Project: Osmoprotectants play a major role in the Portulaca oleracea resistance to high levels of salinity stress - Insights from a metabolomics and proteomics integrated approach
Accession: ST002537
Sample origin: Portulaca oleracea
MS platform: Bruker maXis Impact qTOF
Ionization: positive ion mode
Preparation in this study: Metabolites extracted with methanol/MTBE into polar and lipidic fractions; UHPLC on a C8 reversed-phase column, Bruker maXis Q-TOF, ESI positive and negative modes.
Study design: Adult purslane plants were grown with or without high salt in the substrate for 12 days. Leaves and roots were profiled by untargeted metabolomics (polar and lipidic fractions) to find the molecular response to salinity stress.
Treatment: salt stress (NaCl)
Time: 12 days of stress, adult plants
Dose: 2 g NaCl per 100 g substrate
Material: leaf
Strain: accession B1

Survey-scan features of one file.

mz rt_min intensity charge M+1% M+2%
922.010 0.07 1.1e6 - - -
622.029 0.07 9.6e5 - - -
1221.991 0.07 9.3e5 - - -
335.331 0.08 1.7e5 1 25 3
293.284 0.08 1.6e5 1 20 -
321.315 0.08 1.4e5 1 25 -
307.300 0.08 1.4e5 1 22 3
291.268 0.08 1.1e5 1 22 -
295.299 0.08 8.0e4 1 22 -
363.362 0.08 4.6e4 1 30 5
349.347 0.08 4.4e4 1 25 -
323.330 0.08 3.2e4 - - -
287.237 0.08 2.7e4 1 26 -
289.252 0.08 2.7e4 1 18 -
333.315 0.08 2.7e4 1 28 -
303.268 0.08 2.6e4 1 23 -
347.330 0.08 2.3e4 1 30 -
375.362 0.08 2.2e4 1 32 -
305.283 0.08 1.9e4 1 30 -
361.346 0.08 1.9e4 1 34 -
315.268 0.08 1.8e4 1 28 -
317.283 0.08 1.7e4 1 20 -
331.299 0.08 1.7e4 1 29 -
447.347 0.08 1.3e4 1 34 -
301.252 0.08 1.2e4 1 22 -
548.504 0.08 1.1e4 1 36 -
377.377 0.08 1.0e4 1 21 -
359.331 0.08 9.0e3 1 36 -
329.283 0.08 8.2e3 - - -
345.315 0.08 7.4e3 1 29 -
373.346 0.08 7.3e3 - - -
343.299 0.08 7.0e3 1 36 -
419.316 0.08 7.0e3 1 38 -
403.392 0.08 6.9e3 1 38 -
694.140 0.08 6.9e3 - - -
405.408 0.08 6.6e3 1 31 -
389.377 0.08 6.6e3 1 43 -
351.361 0.08 6.5e3 1 33 -
475.414 0.08 6.1e3 1 40 -
357.314 0.08 6.1e3 - - -
379.393 0.08 5.7e3 1 37 -
310.237 0.08 5.0e3 - - -
391.393 0.08 4.9e3 1 42 -
387.362 0.08 4.4e3 - - -
341.282 0.08 4.3e3 - - -
419.424 0.08 4.2e3 1 36 -
399.359 0.08 3.8e3 - - -
401.377 0.08 3.6e3 - - -
289.180 0.08 3.6e3 - - -
311.294 0.08 3.4e3 - - -
385.345 0.08 3.3e3 1 35 -
433.440 0.08 3.2e3 - - -
407.424 0.08 3.2e3 - - -
383.331 0.08 3.1e3 - - -
447.456 0.08 2.9e3 - - -
415.393 0.08 2.8e3 - - -
473.435 0.08 2.7e3 - - -
796.737 0.08 2.6e3 1 54 -
293.175 0.09 1.9e5 1 16 -
294.206 0.09 6.3e4 1 21 -
663.454 0.09 3.3e4 1 47 13
550.628 0.09 1.7e4 1 45 10
680.480 0.09 1.6e4 1 46 -
652.498 0.09 1.6e4 1 43 -
522.597 0.09 1.5e4 1 43 9
608.473 0.09 1.5e4 1 33 15
696.525 0.09 1.3e4 1 40 19
310.201 0.09 1.2e4 1 29 -
368.425 0.09 1.2e4 1 35 -
564.446 0.09 9.8e3 1 36 -
626.660 0.09 8.7e3 1 50 17
598.628 0.09 8.5e3 1 43 -
309.278 0.09 8.4e3 1 34 -
740.551 0.09 8.2e3 1 39 -
1307.965 0.09 6.3e3 1 33 -
650.483 0.09 5.9e3 1 49 -
285.220 0.09 5.9e3 1 19 -
494.566 0.09 5.7e3 - - -
606.457 0.09 5.6e3 1 39 -
325.201 0.09 5.2e3 - - -
520.421 0.09 5.2e3 - - -
694.510 0.09 5.1e3 1 49 -
1557.950 0.09 5.0e3 1 32 -
285.334 0.09 5.0e3 - - -
784.577 0.09 5.0e3 1 45 -
301.215 0.09 4.6e3 1 32 -
305.247 0.09 4.5e3 - - -
312.363 0.09 4.0e3 - - -
313.252 0.09 4.0e3 - - -
327.268 0.09 4.0e3 - - -
738.535 0.09 3.9e3 - - -
299.237 0.09 3.6e3 - - -
326.268 0.09 3.4e3 - - -
292.154 0.09 3.3e3 - - -
562.431 0.09 3.2e3 - - -
590.427 0.09 3.0e3 - - -
570.597 0.09 2.9e3 - - -
319.202 0.09 2.7e3 - - -
317.247 0.09 2.7e3 - - -
326.198 0.09 2.7e3 - - -
365.341 0.09 2.6e3 - - -
309.169 0.09 2.6e3 - - -
542.353 0.09 2.6e3 - - -
300.289 0.09 2.5e3 - - -
322.048 0.09 3.5e5 1 6 1
299.161 0.09 1.1e4 - - -
354.284 0.09 8.7e3 - - -
363.313 0.09 6.7e3 - - -
297.240 0.09 6.4e3 - - -
304.298 0.09 5.2e3 - - -
298.239 0.09 4.2e3 - - -
292.191 0.09 4.0e3 - - -
337.250 0.09 4.0e3 - - -
370.222 0.09 3.6e3 - - -
328.320 0.09 3.1e3 - - -
312.253 0.09 3.0e3 - - -
388.394 0.09 2.9e3 - - -
352.897 0.09 2.8e3 - - -
430.913 0.10 7.0e4 1 7 -
838.837 0.10 1.2e4 - - -
446.887 0.10 1.1e4 - - -
566.888 0.10 9.4e3 - - -
294.938 0.10 7.8e3 - - -
974.811 0.10 7.7e3 - - -
702.862 0.10 7.2e3 - - -
1110.785 0.10 5.8e3 - - -
1246.759 0.10 3.2e3 - - -
854.809 0.10 3.0e3 - - -
1329.948 0.10 2.6e3 - - -
323.330 0.11 2.9e4 1 24 -
1194.816 0.11 4.4e3 1 83 -
695.143 0.11 2.6e3 - - -
297.308 0.11 2.5e3 - - -
622.029 0.12 6.5e5 1 11 2
922.009 0.12 6.0e5 1 16 2
1221.990 0.12 3.6e5 1 22 4
1521.970 0.12 1.7e5 1 30 5
659.983 0.14 3.5e3 - - -
959.963 0.14 5.0e3 1 32 -
1259.945 0.14 4.5e3 1 34 -
1559.925 0.15 5.6e3 1 21 -
301.141 0.17 2.8e3 1 29 -
469.329 0.44 2.6e3 - - -
288.922 0.53 3.2e3 - - -
414.270 0.53 2.9e3 - - -
585.355 0.74 4.3e3 - - -
329.172 0.79 2.9e3 - - -
339.105 0.93 1.4e4 1 16 -
365.106 0.93 9.2e3 1 26 9
433.147 0.93 7.2e3 1 24 -
355.079 0.93 9.9e3 1 24 12
379.100 0.93 6.0e3 1 24 -
463.157 0.93 4.8e3 1 32 -
381.081 0.93 4.2e3 - - -
334.150 0.93 3.5e3 1 28 -
325.090 0.93 3.3e3 1 20 29
727.348 0.93 3.1e3 1 50 -
757.362 0.93 2.5e3 1 39 -
395.074 0.94 4.8e3 1 34 -
415.137 0.94 4.4e3 1 27 -
449.121 0.94 4.0e3 1 27 -
431.111 0.94 3.8e3 1 34 -
341.064 0.94 3.1e3 - - -
357.118 0.94 3.0e3 - - -
323.110 0.94 2.7e3 1 30 -
479.131 0.94 2.6e3 1 30 -
485.303 0.95 2.7e3 1 42 -
426.156 0.95 2.7e3 - - -
1144.658 0.96 8.4e3 3 168 -
427.138 0.96 4.7e3 1 29 -
411.157 0.96 3.2e3 1 29 -
397.133 0.96 2.7e3 - - -
859.747 0.96 2.6e3 - - -
371.074 0.96 2.5e3 - - -
453.174 0.96 2.4e3 1 32 -
425.158 0.97 9.7e3 - - -
427.172 0.97 5.5e3 1 31 32
411.198 0.97 4.4e3 1 29 -
326.233 0.98 8.1e3 1 26 -
409.183 0.98 7.4e3 1 31 -
371.147 0.98 7.2e3 1 18 24
858.995 0.98 5.0e3 2 74 -
345.143 0.98 3.8e3 - - -
413.113 0.98 3.7e3 1 26 -
320.186 0.98 3.5e3 - - -
401.112 0.98 3.2e3 - - -
858.744 0.98 2.8e3 - - -
338.196 0.98 2.5e3 - - -
859.246 0.98 5.0e3 - - -
355.173 0.98 4.0e3 1 38 -
324.216 0.98 3.6e3 - - -
357.144 0.98 2.5e3 - - -
378.168 0.99 7.8e3 1 31 -
340.212 0.99 6.8e3 1 20 -
441.155 0.99 3.0e3 - - -
420.223 0.99 2.5e3 - - -
322.201 1.00 1.3e4 1 31 -
362.194 1.00 1.0e4 1 28 -
373.183 1.00 2.5e3 - - -
304.191 1.01 1.0e4 1 22 -
